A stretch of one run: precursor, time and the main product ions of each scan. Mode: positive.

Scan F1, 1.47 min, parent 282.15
strong (>30%): 247.11 265.17
medium (5-30%): 149.03 169.82 198.00 264.44
weak (<5%): 113.98 120.97 128.00 135.07 162.97 177.17 190.61 226.11

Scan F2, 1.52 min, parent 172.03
strong (>30%): 154.88
medium (5-30%): 125.70 143.22 154.17
weak (<5%): 88.82 136.40 153.14 171.63

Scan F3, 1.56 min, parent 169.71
strong (>30%): 145.75 150.87 152.02 167.06
medium (5-30%): 108.94 124.79 126.96 127.79 141.01 146.65 157.32 158.39 163.56 169.83

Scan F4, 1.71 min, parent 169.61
strong (>30%): 145.77 150.87
medium (5-30%): 92.00 123.03 123.84 128.12 141.00 146.88 151.96 152.83 157.30 163.59 166.49 167.15

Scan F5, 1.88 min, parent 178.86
strong (>30%): 121.95 178.87
medium (5-30%): 118.98 123.19 132.44 136.96 149.61 151.00 157.42 160.25 161.04 166.09 167.08 175.25

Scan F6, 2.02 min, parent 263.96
strong (>30%): 152.07 264.11
medium (5-30%): 234.69 235.66 245.27 246.93
weak (<5%): 136.94 151.19 190.50 217.01 218.18 238.97

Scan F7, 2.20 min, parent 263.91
strong (>30%): 152.08 264.05
medium (5-30%): 246.79
weak (<5%): 132.04 136.95 217.21 234.23 235.00 236.01 254.68

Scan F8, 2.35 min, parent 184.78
strong (>30%): 140.91 160.54 161.58 166.83
medium (5-30%): 59.06 111.10 143.90 148.76 149.44 156.49 163.44 172.35 180.64 184.66

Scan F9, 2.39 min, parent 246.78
strong (>30%): 106.84 218.76
medium (5-30%): 84.79 105.96 140.71 187.43 192.07 217.97 222.48 228.90 234.29 235.86 236.70 241.73

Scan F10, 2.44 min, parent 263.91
strong (>30%): 152.04 264.04
medium (5-30%): 136.98 204.50 234.58 246.77
weak (<5%): 190.53 228.39 235.68 256.81

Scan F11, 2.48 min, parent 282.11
strong (>30%): 236.69 247.12 265.10
medium (5-30%): 120.77 162.96 191.04 197.96 205.19 206.70 218.47 219.08 235.47 246.08 264.12

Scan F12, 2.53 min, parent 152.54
strong (>30%): 108.21 128.86 134.77 140.12 148.42 150.15 152.83
medium (5-30%): 110.99 133.43 134.14 135.55 137.88 141.28 149.32

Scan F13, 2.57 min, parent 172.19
strong (>30%): 154.89
medium (5-30%): 89.01 125.85 143.63 154.23
weak (<5%): 59.80 71.98 90.21 108.73 136.50 142.45 153.12 166.00 167.76

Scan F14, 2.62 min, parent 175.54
strong (>30%): 86.97 129.86 147.88 151.32 156.94 157.98 165.68 172.10
medium (5-30%): 112.87 133.13 146.03 160.77 162.09 171.06

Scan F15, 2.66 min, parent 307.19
strong (>30%): 277.72 289.02
medium (5-30%): 131.05 146.68 233.97 260.54 268.32 271.02 278.83 280.01 288.28 290.10 302.51 306.97

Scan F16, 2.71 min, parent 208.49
strong (>30%): 122.07 122.98 124.13 149.08 162.81 166.80 184.85 185.74 190.15 191.01
medium (5-30%): 147.74 192.15 194.87 196.03

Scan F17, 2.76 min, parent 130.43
strong (>30%): 74.06 130.55
medium (5-30%): 56.77 71.07 85.15 101.19
weak (<5%): 41.04 75.01 88.84 90.05 100.15 110.50 113.29 113.90

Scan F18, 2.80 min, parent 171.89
strong (>30%): 154.92
medium (5-30%): 89.02 125.75 143.64 152.78 154.22
weak (<5%): 71.21 108.70 147.64 166.60

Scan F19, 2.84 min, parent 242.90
strong (>30%): 207.08 214.96 218.45 219.53 224.86 228.98 232.70 236.63 243.11
medium (5-30%): 165.88 174.33 213.69 227.80 230.86

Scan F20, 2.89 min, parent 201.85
strong (>30%): 128.79 182.99
medium (5-30%): 111.06 129.78 146.66 152.90 159.84 173.85 177.05 177.83 184.01 188.87 200.10 202.23

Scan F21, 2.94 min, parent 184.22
strong (>30%): 125.07 126.95 138.96 140.95 142.95 143.70 160.29 163.74 166.00 167.01 167.96 170.76 172.22 179.59

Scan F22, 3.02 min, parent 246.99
strong (>30%): 106.84
medium (5-30%): 84.74 88.81 140.72 218.59 228.93 229.70 236.50 241.24
weak (<5%): 101.38 139.89 182.87 184.64 199.85

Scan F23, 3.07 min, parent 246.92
strong (>30%): 106.76 228.98
medium (5-30%): 71.12 84.99 88.93 113.24 121.28 140.04 140.86 184.98 218.59 230.57 234.70 236.37

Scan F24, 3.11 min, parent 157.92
strong (>30%): 106.91 124.72 140.88
medium (5-30%): 84.30 102.03 112.19 128.89 129.88 138.90 140.19 158.19
weak (<5%): 111.08 147.67 154.76

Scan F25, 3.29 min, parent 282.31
strong (>30%): 247.14 265.00
medium (5-30%): 136.82 150.96 159.85 169.10 184.21 218.85 235.96 236.83
weak (<5%): 109.14 132.92 162.93 267.12

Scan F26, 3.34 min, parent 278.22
strong (>30%): 166.09 278.16
medium (5-30%): 151.16
weak (<5%): 165.26 167.04 260.84

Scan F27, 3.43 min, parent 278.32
strong (>30%): 166.11 278.15
medium (5-30%): 151.01
weak (<5%): 165.44 167.10 262.97

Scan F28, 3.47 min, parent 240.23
strong (>30%): 194.97
medium (5-30%): 89.08 105.16 121.91 132.84 177.06 222.92
weak (<5%): 151.00 181.02 210.03 222.03 230.02 234.58 240.44

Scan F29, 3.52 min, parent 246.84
strong (>30%): 106.91
medium (5-30%): 83.19 84.70 89.05 140.68 200.57 218.12 218.96 228.70 231.97 235.84 240.38 246.82
weak (<5%): 236.47

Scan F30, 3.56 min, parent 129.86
strong (>30%): 73.99
medium (5-30%): 56.79 84.07 88.10 110.68 111.92 118.79
weak (<5%): 83.19 86.95 114.76 128.11
